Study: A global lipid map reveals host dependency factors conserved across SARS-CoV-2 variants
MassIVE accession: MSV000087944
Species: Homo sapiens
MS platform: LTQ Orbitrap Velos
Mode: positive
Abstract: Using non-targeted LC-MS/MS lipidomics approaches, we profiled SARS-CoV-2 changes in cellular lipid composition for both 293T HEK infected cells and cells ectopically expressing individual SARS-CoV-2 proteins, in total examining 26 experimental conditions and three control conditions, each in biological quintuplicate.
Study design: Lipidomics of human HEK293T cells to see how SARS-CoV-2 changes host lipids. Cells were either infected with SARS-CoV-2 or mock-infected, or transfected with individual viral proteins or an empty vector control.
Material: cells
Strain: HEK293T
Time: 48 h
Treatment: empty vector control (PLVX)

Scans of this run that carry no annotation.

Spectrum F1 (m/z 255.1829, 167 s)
mass  relative abundance
155.1783  9
163.1174  3
173.0639  49
184.2228  6
187.0265  100
195.1335  6
197.1169  3
234.1990  5
237.2893  19

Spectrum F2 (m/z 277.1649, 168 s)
mass  relative abundance
128.9230  24
131.0798  14
135.1576  25
144.1618  28
147.1427  17
148.9830  3
161.1146  3
168.1208  12
193.1642  27
203.2072  92
221.1777  13
229.1904  29
231.2021  91
235.2763  93
245.1288  21
259.2597  100
260.2890  70

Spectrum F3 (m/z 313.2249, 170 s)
mass  relative abundance
167.1770  3
169.1208  19
171.1346  31
199.2428  14
201.1833  100
205.1188  2
238.2691  7
252.1668  11
268.2878  10
285.2506  11
295.1369  4

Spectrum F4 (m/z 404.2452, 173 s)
mass  relative abundance
107.0592  33
136.9581  14
173.1963  14
236.1957  28
237.1223  27
262.3236  14
264.1461  14
268.2443  22
270.2720  15
305.1830  14
341.2899  14
344.3351  12
349.8989  25
369.4106  20
372.1685  33
386.2901  55
387.2133  100
404.2508  14

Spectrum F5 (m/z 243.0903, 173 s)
mass  relative abundance
109.9105  2
161.1012  2
183.9265  2
234.2735  2
236.2945  2
243.0886  100

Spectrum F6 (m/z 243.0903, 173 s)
mass  relative abundance
103.0382  14
110.0773  100
125.0567  3
127.0969  16
135.1750  17
141.0963  31
152.9993  10
155.0726  28
159.1864  6
161.0334  36
168.1952  18
211.1667  16
224.1916  19
225.2323  64

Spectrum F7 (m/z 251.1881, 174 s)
mass  relative abundance
99.1354  10
117.1372  100
123.1148  4
128.9657  8
130.9489  4
135.0761  5
151.1897  4
152.0997  4
162.8721  3
175.1481  55
177.2258  8
178.2047  4
191.2366  5
193.1319  17
193.8770  3
215.1956  3
223.2005  4
233.2107  30

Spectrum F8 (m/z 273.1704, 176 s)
mass  relative abundance
121.0988  6
128.1706  20
151.1785  9
159.0685  46
161.1715  9
185.0845  40
214.2494  50
215.1422  87
241.2421  8
255.3183  100

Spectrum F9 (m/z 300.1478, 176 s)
mass  relative abundance
84.0666  9
126.0286  5
169.1818  7
170.0694  20
198.2491  54
205.1312  4
242.1830  8
243.1494  6
246.2705  9
253.1434  3
254.0612  5
256.2574  7
264.2368  16
268.2415  49
281.2198  17
282.2856  100
283.2145  38
285.2250  20

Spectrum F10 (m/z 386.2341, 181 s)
mass  relative abundance
101.9944  21
122.9912  25
155.1728  20
171.1833  28
179.0072  23
192.2114  27
240.2569  25
267.2081  28
276.2218  31
288.2552  25
291.2040  19
324.3215  24
325.2798  41
327.2175  24
328.2666  82
342.3568  32
368.4195  100
369.3402  85

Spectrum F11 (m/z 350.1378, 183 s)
mass  relative abundance
110.1352  11
115.1068  10
133.0143  10
144.1615  27
159.1688  16
171.1332  100
189.0654  10
218.2582  84
247.1734  15
254.2429  20
265.0303  18
288.1863  18
291.3488  23
314.3706  24
331.3461  19
332.3877  56
333.3252  18
341.3204  15

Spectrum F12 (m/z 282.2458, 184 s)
mass  relative abundance
103.0704  5
104.9732  9
137.1070  3
140.1738  7
155.1022  28
164.1477  9
170.2154  29
181.1393  8
207.2021  5
212.0532  88
225.1527  6
229.1642  12
236.1687  12
237.2018  14
241.2852  16
250.2555  21
264.2202  80
265.2195  100

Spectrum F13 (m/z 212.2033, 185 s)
mass  relative abundance
84.0146  16
108.1270  14
125.0771  15
127.0337  46
130.1536  89
138.1588  47
142.0853  58
152.1999  100
153.1855  16
175.9855  50
180.2217  89
195.2193  93

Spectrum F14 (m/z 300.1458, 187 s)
mass  relative abundance
93.0558  1
114.9747  1
254.2131  6
255.2160  1
269.2712  1
284.6840  1
300.1460  100

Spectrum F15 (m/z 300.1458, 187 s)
mass  relative abundance
99.0470  5
167.0703  2
180.0916  5
195.0687  6
199.2184  12
203.1108  2
211.1218  2
218.9367  4
243.1679  11
244.2939  10
254.2592  100
258.2068  12
264.2935  11
281.2599  22
282.2370  46
283.1631  42

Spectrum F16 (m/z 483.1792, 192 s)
mass  relative abundance
139.0523  3
195.0123  3
227.0468  4
282.1948  2
283.1896  3
323.1755  3
395.3683  3
400.9872  10
405.1819  4
409.3554  3
423.1594  3
425.1717  14
441.2794  7
446.3574  3
447.2554  100
464.2457  4
465.2641  12
467.8693  2

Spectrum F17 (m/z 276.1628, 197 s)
mass  relative abundance
104.0126  5
117.1600  9
120.1446  10
136.1304  5
167.1967  7
200.1267  9
218.1187  100
219.2295  30
227.1671  2
229.2377  5
234.2643  23
241.2490  6
258.2808  19
259.2380  11

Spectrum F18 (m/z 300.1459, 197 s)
mass  relative abundance
92.9654  1
116.9259  1
136.1147  1
143.8771  1
155.0665  1
157.0695  1
198.1623  1
246.0078  1
254.2123  3
261.7302  1
263.0836  1
272.7705  1
300.1459  100

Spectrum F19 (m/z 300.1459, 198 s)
mass  relative abundance
164.2091  11
169.0810  17
198.1345  28
199.2015  14
202.1160  12
207.2448  13
228.1820  13
229.1374  9
238.2695  22
239.2939  23
240.2968  18
241.1241  11
253.3123  15
254.2899  91
258.1725  10
268.2647  76
282.2020  62
283.2874  100

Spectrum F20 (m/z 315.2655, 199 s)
mass  relative abundance
254.2126  100
315.2667  16

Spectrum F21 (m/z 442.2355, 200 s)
mass  relative abundance
102.1264  10
269.3141  4
282.1914  6
288.2946  6
316.3830  22
341.3944  7
350.2595  7
354.4307  6
357.2035  8
361.0167  4
382.2445  10
383.2839  4
384.3342  17
406.3288  100
407.4945  13
410.3487  5
424.3399  52
425.3738  71

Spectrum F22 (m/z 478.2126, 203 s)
mass  relative abundance
125.1278  32
135.1326  31
183.1509  44
210.1978  28
212.1043  26
341.1544  40
372.3199  26
383.3093  38
401.2863  65
417.4896  40
419.3261  100
434.0003  22
436.3308  27
442.4848  29
443.3047  60
450.2586  50
459.2679  41
461.2876  96

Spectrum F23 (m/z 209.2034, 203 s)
mass  relative abundance
99.0659  11
115.0855  8
128.8692  12
139.1740  39
153.1153  12
163.2020  11
177.0108  4
191.2477  100
193.1820  14

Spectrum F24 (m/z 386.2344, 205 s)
mass  relative abundance
151.1274  6
188.2158  12
191.1971  26
236.1948  35
238.2670  9
242.0545  7
305.3773  7
310.2195  7
313.2259  7
318.1913  9
323.2295  5
326.2173  9
339.1845  8
349.6524  6
356.4150  6
368.3460  100
369.3912  39
377.8877  11

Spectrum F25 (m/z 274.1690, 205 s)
mass  relative abundance
106.9280  3
172.0804  21
173.1350  3
196.1314  9
213.1784  44
216.0602  11
228.2785  35
239.1846  6
246.2785  12
256.2184  100
257.1803  43

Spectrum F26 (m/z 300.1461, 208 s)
mass  relative abundance
95.1085  3
98.0895  19
100.0150  5
135.0889  14
163.0177  4
187.2033  13
188.2348  7
198.2451  3
229.2856  17
240.2710  24
241.2359  16
243.2215  6
254.2776  26
257.2975  19
258.1749  34
265.2194  23
283.3117  100
285.2922  22

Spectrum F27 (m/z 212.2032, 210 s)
mass  relative abundance
60.0927  16
97.1352  70
140.1667  58
166.1784  100
194.2360  77

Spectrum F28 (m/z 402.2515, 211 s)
mass  relative abundance
86.9951  3
138.9815  4
200.1892  6
235.0740  100
237.1031  3
279.2818  8
302.3464  3
317.0676  8
339.3645  5
342.1559  5
344.3118  14
357.2495  4
366.2842  6
372.3411  4
374.3565  4
384.3243  9
385.3135  19
391.1257  8

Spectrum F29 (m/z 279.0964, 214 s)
mass  relative abundance
88.9441  20
129.1193  17
130.0163  7
133.0964  33
147.1213  14
149.1267  46
151.1400  9
165.0579  7
167.1627  15
173.1806  40
177.0910  28
191.1365  7
195.1921  73
205.0482  100
221.1323  18
237.2130  8
243.2112  8
261.2024  48

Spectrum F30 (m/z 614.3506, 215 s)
mass  relative abundance
135.0743  36
330.2910  100
331.2026  30
368.4392  20
386.3505  16
408.1805  18
446.4262  13
480.3711  35
526.1378  29
529.0801  13
532.2994  13
533.2162  27
567.3458  17
579.6112  13
594.5012  39
596.4020  46
597.5382  19
603.2435  15
